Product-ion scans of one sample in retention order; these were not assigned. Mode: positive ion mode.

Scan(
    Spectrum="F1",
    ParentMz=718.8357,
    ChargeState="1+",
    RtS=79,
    MZ=[582.6397,446.7612,650.6353,514.5632,566.7783,378.6887,430.7542,634.7598,582.0988],
    rel_int=[100.0,48.3,35.8,14.2,6.9,5.9,5.0,3.3,2.8]
)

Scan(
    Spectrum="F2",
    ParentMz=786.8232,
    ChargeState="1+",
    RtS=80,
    MZ=[650.5735,718.5853,514.7039,582.5838,446.7445,702.6401,634.6497,378.7441,566.7106,498.7049,430.7820,717.8995,752.7686],
    rel_int=[100.0,68.4,33.5,29.9,12.1,11.2,6.5,5.9,4.6,4.2,3.3,1.2,1.1]
)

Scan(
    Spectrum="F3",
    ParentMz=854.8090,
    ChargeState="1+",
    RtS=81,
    MZ=[718.4971,786.6035,582.6494,650.5885,446.7819,770.5516,702.4690,514.7272,566.8173,634.6771,378.7890,498.8786,634.1461,820.4996,651.0980,717.7181,362.9403],
    rel_int=[100.0,42.5,40.4,27.8,12.0,9.0,8.4,6.7,5.6,4.7,1.8,1.8,1.2,1.1,1.1,1.1,1.0]
)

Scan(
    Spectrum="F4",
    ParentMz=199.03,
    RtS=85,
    MZ=[157.9443,96.9974,82.9252,94.9139,68.9104,107.0043,80.9288,181.0112,100.0375,110.9615,92.9472,121.0470,128.0057,78.9348,85.9555,114.0891,108.9815,163.0303,125.0752,71.9322,156.1464,180.2199,84.9893,70.0541,153.0036,135.0833,98.0274,110.0702],
    rel_int=[100.0,11.2,8.6,4.9,4.8,4.7,4.1,4.0,3.8,3.5,3.5,3.4,3.3,3.0,2.5,2.3,2.1,1.9,1.8,1.6,1.6,1.5,1.4,1.2,1.2,1.2,1.1,1.1]
)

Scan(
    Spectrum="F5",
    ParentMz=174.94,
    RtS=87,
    MZ=[133.9016,156.0262,156.9702,164.9703,129.8963,157.9613,133.0026,129.0554,147.1206,118.0790,135.0746,146.1203,151.9741,127.9837,131.0023,88.0009,121.9953,83.0295,115.9454,105.0822,140.1735,57.0668,97.9795,166.9948,85.9472,107.1207,83.9117,138.1188],
    rel_int=[100.0,86.8,79.8,77.7,38.6,33.2,20.1,17.3,14.9,14.6,14.4,12.3,10.6,10.2,9.9,9.1,5.7,5.4,5.1,4.0,3.4,3.3,3.0,2.9,2.9,2.8,2.4,2.0]
)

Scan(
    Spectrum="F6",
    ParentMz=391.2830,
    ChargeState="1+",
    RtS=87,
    MZ=[148.9691,149.9050,279.8647,166.9759,261.7099,325.0457,167.9229,255.9744,260.9409,374.1913,278.9918,345.7895,351.0028,324.0508,382.8102,335.0157,355.7917,297.7448,263.1733,260.2668,278.0526,384.2992,347.3660,386.1533,357.3121,192.1773,338.7835,363.7783],
    rel_int=[100.0,37.9,29.8,27.3,20.3,13.7,11.2,10.4,10.3,8.5,5.7,4.7,4.4,3.9,2.9,2.7,2.5,2.1,2.0,1.9,1.9,1.8,1.8,1.6,1.5,1.3,1.3,1.2]
)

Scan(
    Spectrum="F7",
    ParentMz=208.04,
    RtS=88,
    MZ=[166.8791,184.8899,189.9556,149.0838,188.9848,165.9048,149.9585,191.1727,165.0049,152.0263,180.0947,198.1753,136.1632,132.0876,151.1413],
    rel_int=[100.0,27.6,15.0,4.8,4.3,4.1,4.1,3.5,2.9,2.2,1.9,1.6,1.6,1.3,1.0]
)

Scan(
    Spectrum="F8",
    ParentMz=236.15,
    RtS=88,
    MZ=[144.0203,194.9081,99.8850,158.9499,219.0603,179.9628,218.2238,128.9487,212.9730,74.9346,140.9318,200.0982,190.0408,86.9798,178.9919,103.0216,230.2360,154.1226,193.9741,192.0393,227.2204,205.9010,206.9759,119.9170,208.0237,72.9464,204.0963,201.1682],
    rel_int=[100.0,85.0,36.4,15.6,14.6,13.1,10.8,9.2,8.8,6.5,6.5,6.2,5.6,4.8,4.8,4.4,4.3,4.0,3.2,2.8,2.8,2.7,2.3,2.0,2.0,1.9,1.8,1.6]
)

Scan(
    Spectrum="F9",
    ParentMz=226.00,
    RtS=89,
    MZ=[207.9203,184.9223,209.0948,207.2623,169.8441,210.9583,193.8375,100.0707,147.9374,189.1913,166.0630,182.8905,179.8071,104.8918,147.0842,182.0152,149.0643,184.1500,190.8763,140.1458,80.9689,112.0081,180.9884,197.1772,91.9488,79.8774,86.0306],
    rel_int=[100.0,20.4,7.4,7.1,4.5,4.5,4.1,4.0,3.3,3.1,2.9,2.5,2.1,2.0,1.7,1.7,1.6,1.6,1.4,1.3,1.3,1.3,1.2,1.1,1.1,1.1,1.1]
)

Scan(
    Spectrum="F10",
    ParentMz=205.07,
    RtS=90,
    MZ=[186.9659,159.0381,163.1047,187.9785,149.1599,161.0774,174.1495,72.0801,114.0011,194.8667,166.0064,145.0334,177.0463,162.0571,135.0607,152.0690,120.0883,136.9600,114.9004,129.9503,178.8598,168.0378,132.9454,138.0264,98.8700,119.0833,177.8706],
    rel_int=[100.0,25.3,23.6,21.0,18.3,15.6,11.0,10.4,8.6,7.6,7.2,6.9,6.3,5.9,4.9,4.0,3.9,3.8,3.6,2.8,2.5,2.3,1.9,1.7,1.4,1.2,1.2]
)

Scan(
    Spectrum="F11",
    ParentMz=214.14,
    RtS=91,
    MZ=[158.0062,196.0001,171.1601,172.9724,156.1252,197.0084,152.9460,168.0803,171.9682,193.0004,140.9591,185.8790,192.1745,194.9832,129.0000,181.0605,186.9297,104.9150,143.1005,132.0085,114.0381],
    rel_int=[100.0,92.8,43.8,34.7,25.5,23.2,12.0,11.9,8.3,7.4,6.5,6.4,6.3,6.1,5.7,4.4,4.3,4.3,4.2,3.7,3.2]
)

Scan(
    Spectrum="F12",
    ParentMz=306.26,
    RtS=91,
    MZ=[288.9624,288.0595,265.0128,259.9281,261.0290,216.7676,297.8959,263.2305,193.8383,274.2107,232.0410,276.2400,270.1484,171.1661,215.1363,265.9826,297.1167,185.1416,144.8273,202.0978,251.0349,221.1996],
    rel_int=[100.0,13.0,11.6,9.8,6.5,6.4,5.3,3.0,2.4,2.3,2.2,1.9,1.9,1.7,1.6,1.5,1.5,1.3,1.3,1.2,1.1,1.0]
)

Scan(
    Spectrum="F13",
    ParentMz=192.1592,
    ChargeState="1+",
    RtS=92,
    MZ=[175.0541,174.1369,151.8522,157.0604,156.1212,116.0158,117.0539,97.9292,151.1495,176.0131],
    rel_int=[100.0,58.0,18.1,13.0,6.1,3.1,2.2,1.5,1.4,1.0]
)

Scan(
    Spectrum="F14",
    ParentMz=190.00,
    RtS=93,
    MZ=[172.0235,148.8571,147.8537,172.9596,134.1020,171.0636,168.9388,144.0492,144.9206,158.1114,131.1456,181.0597,145.9359,159.9165,177.8873,104.9138,162.0646,132.0872,70.9009,59.9130,141.9630,163.2090,166.9370,72.0791,143.0430,105.9661,106.9544,108.0436],
    rel_int=[100.0,55.9,36.0,34.5,19.8,13.5,11.9,11.0,10.8,9.6,6.9,6.3,6.2,5.8,5.1,4.3,3.9,3.8,3.5,3.0,2.8,2.8,2.6,2.5,2.4,2.3,2.0,1.5]
)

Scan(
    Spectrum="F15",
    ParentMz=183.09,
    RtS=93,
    MZ=[164.9224,141.8785,146.8889,128.9111,110.9692,174.1017,159.8928,104.9467,166.1291,86.9998],
    rel_int=[100.0,92.3,54.1,15.7,3.0,2.4,2.0,1.8,1.0,1.0]
)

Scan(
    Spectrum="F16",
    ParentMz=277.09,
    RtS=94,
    MZ=[259.0608,230.9131,235.2290,249.0084,260.0877,115.0098,267.9003,185.0908,235.9696,166.8778,215.0041,220.8465,232.2207,241.0558,246.8992,172.0326,230.2503,256.2007,251.1964,136.9131,202.8543,165.0766,188.1015,205.0836,171.1702,253.9614,207.0620,156.8652],
    rel_int=[100.0,80.1,60.3,32.6,24.0,23.7,23.7,21.6,18.5,11.7,10.9,10.4,10.1,9.7,8.4,8.0,7.8,7.4,6.5,6.1,5.5,5.2,4.6,4.5,4.5,4.2,4.2,4.0]
)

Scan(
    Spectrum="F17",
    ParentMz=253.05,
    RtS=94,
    MZ=[234.9625,186.9411,170.9074,158.9673,188.9642,217.0501,130.9716,197.0004,201.0304,207.0281,149.0341,104.0222,236.1078,173.0072,160.9891,198.9951,144.9968,234.1993,181.0765,244.1626,168.9836,80.9510,206.0154,137.0544,225.0675,212.0310,208.9876,205.1983],
    rel_int=[100.0,72.7,42.8,26.9,18.4,12.2,11.4,11.1,9.6,8.9,8.6,7.3,5.1,5.0,4.9,4.8,4.2,3.8,3.7,3.1,3.1,2.8,2.6,2.5,2.2,2.1,1.8,1.7]
)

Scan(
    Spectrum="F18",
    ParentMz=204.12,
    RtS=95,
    MZ=[84.9054,144.9653,144.0639,187.0191,185.9156,157.9939,194.9665],
    rel_int=[100.0,89.2,7.3,2.3,2.3,1.2,1.1]
)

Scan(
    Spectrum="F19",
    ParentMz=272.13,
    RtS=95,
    MZ=[255.0064,263.0348,230.9356,191.0127,139.9589,253.9055,227.2484,242.0851,174.1628,199.9769,182.0252,96.9245,161.0607,226.0278,126.8956,237.1173,201.9088,249.1378,212.9876],
    rel_int=[100.0,45.4,11.8,9.8,9.7,7.9,5.0,4.1,3.2,3.0,2.6,2.0,1.8,1.7,1.3,1.2,1.2,1.1,1.0]
)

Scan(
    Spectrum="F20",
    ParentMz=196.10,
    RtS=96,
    MZ=[160.9271,178.0625,154.8486,179.0360,149.8662,196.1002,167.9562,177.0749,151.9445,137.0847,153.9319,118.9957,149.0944,136.0369,138.1016,133.0878,187.1819,164.9601,88.8956,151.0367,95.0953,113.0390,97.9981,169.1408,113.8966,153.0839,104.9813,65.0515],
    rel_int=[100.0,77.9,49.3,45.8,40.5,25.8,16.7,13.8,10.4,8.8,8.6,7.6,7.5,7.4,6.4,6.4,6.0,5.7,5.3,4.4,4.2,4.1,3.8,3.4,3.4,3.3,2.8,2.5]
)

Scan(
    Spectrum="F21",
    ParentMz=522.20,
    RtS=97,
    MZ=[504.5517,325.0342,342.9977,487.1989,503.4813,376.2154,486.0142,342.0191,451.4151,372.3690,512.9152,356.9178,366.8730,288.7092,476.1155,267.1985,432.8891,276.1230,361.1951,474.1195],
    rel_int=[100.0,62.1,32.5,26.0,7.3,7.1,6.5,5.3,4.7,4.0,3.8,3.2,2.7,2.6,2.2,1.9,1.7,1.5,1.5,1.4]
)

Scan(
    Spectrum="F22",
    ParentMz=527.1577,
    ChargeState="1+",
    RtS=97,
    MZ=[509.1237,437.1620,438.0777,365.2530,510.2657,347.0771,202.9256,347.9376,467.0625,491.0005,166.9797,480.8094,407.0089,399.1821,343.1590,413.0296,345.0873,517.1830,200.9889,388.9025,419.9693],
    rel_int=[100.0,47.7,12.2,10.6,9.5,9.2,6.4,2.9,2.4,2.2,1.7,1.5,1.3,1.2,1.1,1.1,1.1,1.0,1.0,1.0,1.0]
)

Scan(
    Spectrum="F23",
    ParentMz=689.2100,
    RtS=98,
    MZ=[599.1860,671.3245,509.2083,527.1294,365.1904,347.0375,629.2120,600.1201,569.3015,672.2720,630.2883,527.9986,680.8908,644.3246,366.2824,627.0571,363.0898,467.1317,581.6591,548.8055,598.5810,524.2788,348.0036,492.4219],
    rel_int=[100.0,74.0,59.4,57.5,32.1,17.7,14.5,9.3,7.1,4.6,3.8,3.7,2.3,1.7,1.5,1.5,1.4,1.4,1.1,1.1,1.1,1.1,1.0,1.0]
)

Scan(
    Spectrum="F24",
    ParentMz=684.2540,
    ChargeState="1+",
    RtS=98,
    MZ=[324.9421,648.9705,665.8852,555.3593,612.0259,648.1870,665.3663,666.4354,603.4327,632.2640,425.9736,288.1823,429.1353,487.3244,526.2383,483.0175,486.0545,547.8634,340.8821,599.3860,289.1357],
    rel_int=[100.0,28.8,21.9,17.8,12.8,12.5,12.4,11.6,10.8,10.6,10.0,9.2,9.0,8.0,6.9,6.5,6.3,3.5,2.9,2.8,2.3]
)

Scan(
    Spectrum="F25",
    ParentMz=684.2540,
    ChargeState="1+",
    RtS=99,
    MZ=[667.8798,666.9909,639.0478,649.8834,649.2371,325.8224,501.0530,616.8922,324.9436,628.0197,594.7664,617.8641,223.1132,397.7721,360.1956,600.7955,523.0000],
    rel_int=[100.0,79.1,28.6,28.1,26.0,24.9,22.1,18.3,14.6,14.1,12.7,9.5,6.6,6.4,5.8,3.8,1.4]
)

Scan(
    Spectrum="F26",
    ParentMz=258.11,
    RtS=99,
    MZ=[103.9634,240.0175,240.9862,212.9441,216.8497,126.0641,169.0357,212.1737,239.2579,249.1621,187.2185,230.2444,222.0618,234.8383,106.9378,184.2001,165.2155,85.9732,164.0761,209.1316],
    rel_int=[100.0,22.7,17.9,7.4,6.3,4.7,4.3,3.9,3.8,3.6,3.4,2.6,2.2,1.8,1.6,1.5,1.3,1.1,1.1,1.1]
)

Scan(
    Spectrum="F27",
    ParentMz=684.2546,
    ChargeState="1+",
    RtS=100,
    MZ=[353.0676,677.6991,615.2281,668.3061,523.8350,667.4249,429.8521,413.5094,507.1141,261.2756,288.7986,650.5215,585.1143,587.6667],
    rel_int=[100.0,60.8,42.4,36.9,36.2,27.8,27.1,22.6,18.8,15.7,13.7,12.4,11.7,4.6]
)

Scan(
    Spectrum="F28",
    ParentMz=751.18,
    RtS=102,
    MZ=[704.7354,705.3661,584.9822,733.0918,249.1184,614.4928,403.3143,603.3434,652.7386,662.3831],
    rel_int=[100.0,86.9,16.5,15.7,9.1,7.7,7.2,6.9,6.7,4.1]
)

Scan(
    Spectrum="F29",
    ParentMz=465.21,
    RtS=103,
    MZ=[303.1206,235.0475,447.1911,250.1732,429.1255,285.2254,269.2466,217.9998,375.1958,238.2610,157.1152,429.9451,203.2144,394.2113,267.0519,186.1723,418.9878,372.8484,374.6634,285.8773],
    rel_int=[100.0,27.5,10.0,8.2,3.7,3.4,2.9,2.8,2.5,2.2,1.8,1.7,1.7,1.6,1.5,1.5,1.4,1.4,1.3,1.0]
)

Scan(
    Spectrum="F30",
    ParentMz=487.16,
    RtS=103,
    MZ=[387.1531,469.1230,324.9380,470.1876,468.4578,258.1094,458.1537,327.1513,388.0812,162.8300,443.3598,442.0825,472.2108,328.7763,452.2805,440.7866,355.0448,207.8605,441.4167],
    rel_int=[100.0,88.4,35.3,25.0,23.4,19.2,13.2,8.3,7.9,7.2,7.0,6.7,6.0,5.7,5.4,5.0,3.5,3.3,1.9]
)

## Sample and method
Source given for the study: sea water
MS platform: TSQ Vantage (Thermo Scientific)
Method: reverse phase LC, TSQ Vantage SRM, ESI
Setting: coastal bay, surface water
Material: surface seawater
Study: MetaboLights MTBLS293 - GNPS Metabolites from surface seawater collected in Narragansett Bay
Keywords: sea water
